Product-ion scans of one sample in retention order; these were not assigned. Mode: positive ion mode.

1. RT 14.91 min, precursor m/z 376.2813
high (> 33 %) | 376.2818
low (≤ 8 %) | 118.0857	156.1375

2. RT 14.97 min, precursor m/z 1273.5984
high (> 33 %) | 637.3065	638.3096
mid (8–33 %) | 581.2435	1273.6056
low (≤ 8 %) | 639.3086

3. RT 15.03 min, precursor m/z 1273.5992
high (> 33 %) | 581.2441	637.3069	638.3103
mid (8–33 %) | 582.2479	639.2863	1273.6078

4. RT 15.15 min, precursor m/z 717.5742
high (> 33 %) | 364.2821	376.2819
mid (8–33 %) | 104.0704	184.0731	365.2862	377.2854
low (≤ 8 %) | 378.2951	392.3155

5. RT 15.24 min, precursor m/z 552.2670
high (> 33 %) | 118.0857
mid (8–33 %) | 552.2674
low (≤ 8 %) | 119.0883	534.2583	536.2547

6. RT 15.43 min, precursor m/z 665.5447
high (> 33 %) | 104.0703	342.2999
mid (8–33 %) | 343.3033
low (≤ 8 %) | 105.0735

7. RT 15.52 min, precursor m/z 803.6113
high (> 33 %) | 462.3192
mid (8–33 %) | 184.0729	436.3040	463.3232
low (≤ 8 %) | 104.0708	402.2989	422.3243	450.3195	464.3283

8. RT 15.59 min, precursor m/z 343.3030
high (> 33 %) | 104.0704	341.3049
low (≤ 8 %) | 105.0736

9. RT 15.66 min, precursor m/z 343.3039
high (> 33 %) | 104.0703	341.3044
low (≤ 8 %) | 105.0737

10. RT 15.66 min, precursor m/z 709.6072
high (> 33 %) | 104.0703	342.2996	368.3153
mid (8–33 %) | 343.3032	369.3185
low (≤ 8 %) | 105.0735

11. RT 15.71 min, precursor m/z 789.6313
high (> 33 %) | 422.3224
mid (8–33 %) | 390.2963	423.3256
low (≤ 8 %) | 184.0723

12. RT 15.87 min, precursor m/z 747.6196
high (> 33 %) | 378.2968	390.2970
mid (8–33 %) | 379.3003	391.3003	392.3115	394.2708
low (≤ 8 %) | 184.0727

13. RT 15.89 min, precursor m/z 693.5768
high (> 33 %) | 104.0702	356.3150
mid (8–33 %) | 357.3183
low (≤ 8 %) | 105.0735	338.2680

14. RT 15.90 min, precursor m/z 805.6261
high (> 33 %) | 450.3182
mid (8–33 %) | 448.3391	451.3217
low (≤ 8 %) | 452.3248

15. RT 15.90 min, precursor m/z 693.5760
high (> 33 %) | 104.0702	356.3152
mid (8–33 %) | 357.3186
low (≤ 8 %) | 105.0735	338.2688

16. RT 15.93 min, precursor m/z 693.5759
high (> 33 %) | 104.0703	356.3153
mid (8–33 %) | 357.3187

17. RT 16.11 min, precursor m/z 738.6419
high (> 33 %) | 104.0706	356.3163	382.3320
mid (8–33 %) | 357.3198	383.3357
low (≤ 8 %) | 105.0738	378.2986	379.3018

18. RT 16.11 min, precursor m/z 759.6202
high (> 33 %) | 378.2985	404.3142
mid (8–33 %) | 104.0707	379.3019	382.3327	405.3174
low (≤ 8 %) | 184.0734

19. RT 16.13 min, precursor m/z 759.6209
high (> 33 %) | 378.2985	404.3141
mid (8–33 %) | 104.0706	379.3019	382.3321	405.3174
low (≤ 8 %) | 184.0734	383.3352

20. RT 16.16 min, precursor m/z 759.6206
high (> 33 %) | 378.2987	382.3324	404.3143
mid (8–33 %) | 104.0707	379.3022	405.3178
low (≤ 8 %) | 184.0735	383.3360

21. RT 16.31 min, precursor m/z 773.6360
high (> 33 %) | 392.3142	404.3143
mid (8–33 %) | 184.0732	393.3181	405.3177
low (≤ 8 %) | 406.3252

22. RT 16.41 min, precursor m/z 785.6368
high (> 33 %) | 404.3140
mid (8–33 %) | 184.0732	405.3175

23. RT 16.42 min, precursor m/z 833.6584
high (> 33 %) | 450.3558	464.3357
mid (8–33 %) | 184.0734	450.3207	451.3596	462.3563	465.3390
low (≤ 8 %) | 404.3143	463.3600	466.3412

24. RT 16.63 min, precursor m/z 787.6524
high (> 33 %) | 392.3140	418.3297
mid (8–33 %) | 184.0732	393.3178	419.3333
low (≤ 8 %) | 404.3143

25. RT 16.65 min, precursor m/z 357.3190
high (> 33 %) | 104.0707
mid (8–33 %) | 118.0869	355.2943
low (≤ 8 %) | 105.0733	354.2918

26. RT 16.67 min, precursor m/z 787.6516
high (> 33 %) | 392.3140	418.3299
mid (8–33 %) | 184.0733	393.3181	419.3333

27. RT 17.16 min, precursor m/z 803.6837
high (> 33 %) | 184.0731	406.3296	422.3037
mid (8–33 %) | 104.0706	384.3478	407.3326	418.3299	420.3452
low (≤ 8 %) | 423.3068	425.3416

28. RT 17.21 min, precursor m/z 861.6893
high (> 33 %) | 478.3510
mid (8–33 %) | 184.0732	479.3543
low (≤ 8 %) | 480.3574

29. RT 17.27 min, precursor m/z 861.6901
high (> 33 %) | 184.0735	478.3514
mid (8–33 %) | 479.3549
low (≤ 8 %) | 480.3577

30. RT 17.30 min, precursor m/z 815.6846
high (> 33 %) | 406.3300	432.3456
mid (8–33 %) | 184.0735	407.3333	420.3456	433.3489

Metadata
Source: Melophlus (sponge)
Sample: method: C18 reversed phase, positive ESI, Bruker ImpactII Qq-TOF; setting: Guam; material: frozen sponge tissue; extract: dichloromethane-methanol (1:1)
Data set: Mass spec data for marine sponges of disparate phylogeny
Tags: Marine sponge, Natural products
